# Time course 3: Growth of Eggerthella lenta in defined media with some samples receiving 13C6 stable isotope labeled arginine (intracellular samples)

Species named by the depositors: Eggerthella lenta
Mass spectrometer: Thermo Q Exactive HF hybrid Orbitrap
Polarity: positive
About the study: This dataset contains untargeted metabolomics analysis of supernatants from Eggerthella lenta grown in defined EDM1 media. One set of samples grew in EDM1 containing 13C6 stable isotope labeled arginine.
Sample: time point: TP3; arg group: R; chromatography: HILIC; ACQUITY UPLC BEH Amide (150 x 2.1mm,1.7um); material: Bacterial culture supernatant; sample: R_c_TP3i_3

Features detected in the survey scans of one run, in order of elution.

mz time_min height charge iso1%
195.1232 8.47 4.8e4 - -
214.0347 8.48 2.9e5 - -
95.0492 8.48 2.6e5 - -
113.9639 8.48 1.1e5 - -
196.1562 8.48 8.9e4 - -
228.2323 8.48 4.0e4 - -
198.1769 8.49 2.5e5 - -
166.0534 8.49 1.8e5 - -
214.0529 8.49 6.0e4 - -
214.2034 8.49 4.7e4 - -
150.1278 8.49 3.9e4 - -
90.0551 8.50 4.5e5 - -
70.0653 8.50 2.5e5 - -
87.0918 8.51 4.0e5 - -
214.1467 8.52 3.2e5 1 12
84.0444 8.52 3.2e5 - -
191.0407 8.52 2.2e5 - -
242.0229 8.52 1.2e5 - -
268.9832 8.52 1.0e5 - -
584.3579 8.52 4.4e4 - -
320.9552 8.52 3.9e4 - -
101.0710 8.53 6.4e4 - -
494.8127 8.55 1.1e5 - -
214.9776 8.55 8.3e4 - -
213.2072 8.55 7.9e4 - -
84.0445 8.57 4.5e5 - -
251.1754 8.57 3.4e5 1 13
215.1035 8.57 1.1e5 - -
185.0329 8.57 8.8e4 - -
119.0856 8.57 6.1e4 - -
151.0480 8.57 5.1e4 - -
159.0266 8.57 4.8e4 - -
233.1067 8.59 2.3e5 - -
214.1384 8.59 6.4e4 - -
529.0170 8.59 5.6e4 - -
190.1185 8.59 5.1e4 - -
252.0453 8.59 4.0e4 - -
265.0121 8.60 5.3e5 - -
95.0492 8.60 2.4e5 1 12
346.0096 8.60 1.9e5 - -
136.0620 8.60 1.7e5 - -
175.1192 8.60 1.6e5 - -
83.0605 8.60 1.5e5 - -
369.0467 8.60 1.5e5 - -
372.0552 8.60 1.1e5 - -
156.0769 8.60 1.1e5 - -
414.0185 8.60 1.0e5 - -
319.1324 8.60 9.3e4 - -
394.0373 8.60 8.8e4 - -
372.1704 8.60 8.1e4 - -
182.1236 8.60 7.5e4 - -
451.0524 8.60 7.3e4 - -
550.9988 8.60 7.0e4 - -
556.0954 8.60 6.2e4 - -
70.0289 8.60 5.6e4 - -
473.0345 8.60 5.4e4 - -
214.0414 8.60 4.9e4 - -
204.9908 8.60 4.8e4 - -
365.1055 8.60 4.6e4 - -
286.9938 8.61 3.1e5 - -
70.0653 8.61 2.3e5 - -
122.0813 8.61 2.2e5 - -
114.0664 8.61 1.5e5 - -
370.0547 8.61 1.4e5 - -
392.0366 8.61 1.1e5 - -
264.0047 8.61 1.0e5 - -
176.1034 8.61 8.4e4 - -
267.0120 8.61 6.6e4 - -
235.0017 8.61 6.1e4 - -
196.1196 8.61 5.8e4 - -
138.1140 8.61 4.1e4 - -
115.0867 8.62 6.5e5 - -
150.0140 8.62 3.2e5 - -
205.9747 8.62 1.6e5 - -
200.9964 8.62 1.0e5 - -
279.9279 8.62 8.3e4 - -
257.9468 8.62 7.6e4 - -
192.1020 8.62 5.9e4 - -
139.0503 8.62 5.8e4 - -
364.9371 8.62 5.3e4 - -
159.0265 8.62 5.0e4 - -
406.9530 8.62 4.5e4 - -
180.1357 8.62 4.2e4 - -
214.1191 8.63 1.1e5 - -
165.0637 8.63 5.3e4 - -
277.0386 8.63 4.5e4 - -
207.9759 8.63 4.3e4 - -
196.2186 8.64 4.6e4 - -
214.0467 8.65 5.9e4 - -
214.0267 8.65 4.5e4 - -
214.0672 8.66 2.1e5 - -
227.9568 8.66 1.4e5 - -
195.1228 8.66 5.0e4 - -
217.9284 8.66 4.0e4 - -
60.0567 8.67 6.2e4 - -
95.0492 8.68 2.9e5 - -
88.0758 8.68 1.9e5 - -
180.1598 8.68 1.1e5 - -
214.0573 8.68 6.9e4 - -
158.0205 8.68 5.3e4 - -
214.1329 8.68 4.6e4 - -
206.0669 8.68 3.9e4 - -
90.0550 8.69 4.3e5 - -
196.1614 8.69 1.8e5 - -
199.9753 8.69 5.5e4 - -
107.9668 8.69 4.0e4 - -
127.0728 8.69 4.0e4 - -
84.0445 8.70 3.0e5 - -
192.0241 8.70 1.6e5 - -
75.0999 8.70 1.2e5 - -
198.1960 8.70 7.0e4 - -
214.0427 8.70 4.7e4 - -
130.0501 8.72 6.1e5 1 5
243.0063 8.72 1.1e5 - -
157.0838 8.72 6.2e4 - -
118.0692 8.72 4.4e4 - -
78.0422 8.72 4.3e4 - -
158.0350 8.72 4.2e4 - -
214.0347 8.73 2.9e5 - -
213.2072 8.73 7.6e4 - -
214.0535 8.73 5.0e4 - -
87.0918 8.74 3.3e5 - -
214.1498 8.74 2.5e5 - -
92.0370 8.74 1.9e5 - -
86.0601 8.74 1.5e5 - -
197.1681 8.74 9.4e4 - -
214.9775 8.74 7.1e4 - -
216.0577 8.75 1.4e5 - -
395.1630 8.75 1.3e5 - -
231.1457 8.75 8.4e4 - -
198.0744 8.75 6.7e4 - -
406.1215 8.75 5.8e4 - -
196.1528 8.75 5.6e4 - -
602.1961 8.75 1.2e5 - -
195.1231 8.75 5.4e4 - -
540.3311 8.75 4.6e4 - -
133.0973 8.76 3.8e5 - -
214.1121 8.76 3.0e5 - -
86.0601 8.76 1.8e5 - -
580.2142 8.76 1.8e5 - -
130.0977 8.76 1.8e5 - -
96.0444 8.76 7.4e4 - -
87.7983 8.76 7.1e4 - -
176.7613 8.76 7.0e4 - -
182.1234 8.76 6.1e4 - -
579.2065 8.76 6.1e4 - -
87.7999 8.76 5.9e4 - -
156.0770 8.76 5.0e4 - -
114.0551 8.77 5.3e5 1 6
60.0446 8.77 3.7e5 - -
160.0737 8.77 2.6e5 - -
141.0659 8.77 1.5e5 - -
582.2152 8.77 5.4e4 - -
142.0500 8.77 4.7e4 - -
214.0318 8.78 3.5e5 - -
405.1184 8.78 3.0e5 - -
196.1804 8.78 1.8e5 - -
215.0624 8.78 9.7e4 - -
233.1220 8.78 6.7e4 - -
209.0922 8.78 4.6e4 - -
120.0809 8.79 3.3e5 - -
175.1191 8.79 8.8e4 - -
97.0761 8.79 8.1e4 - -
404.1103 8.79 7.1e4 - -
407.1188 8.79 6.6e4 - -
603.1979 8.79 4.6e4 - -
181.1392 8.80 3.5e5 - -
106.0500 8.80 1.7e5 - -
199.0823 8.80 1.3e5 - -
197.1682 8.80 8.8e4 - -
427.1005 8.80 7.6e4 - -
230.0224 8.80 6.5e4 - -
196.2185 8.80 4.3e4 - -
624.1786 8.80 4.3e4 - -
540.2018 8.81 3.1e5 1 24
381.0799 8.81 8.4e4 - -
215.1754 8.81 6.6e4 - -
707.2236 8.81 5.7e4 - -
196.1529 8.81 5.3e4 - -
275.0204 8.81 4.6e4 - -
99.0554 8.81 3.9e4 - -
200.1916 8.82 8.3e4 - -
220.0667 8.83 2.8e5 - -
198.1769 8.83 2.8e5 - -
95.0492 8.83 2.6e5 - -
271.0492 8.83 2.0e5 - -
114.1027 8.83 2.0e5 - -
61.0399 8.83 1.2e5 - -
298.0098 8.83 1.0e5 - -
228.2322 8.83 5.0e4 - -
146.0272 8.83 4.4e4 - -
327.9995 8.83 4.3e4 - -
90.0551 8.84 4.5e5 - -
228.1967 8.84 1.6e5 - -
372.1707 8.84 1.1e5 - -
139.0503 8.84 4.7e4 - -
165.0637 8.84 4.4e4 - -
195.1228 8.84 4.4e4 - -
180.9897 8.84 4.2e4 - -
197.1683 8.85 9.1e4 - -
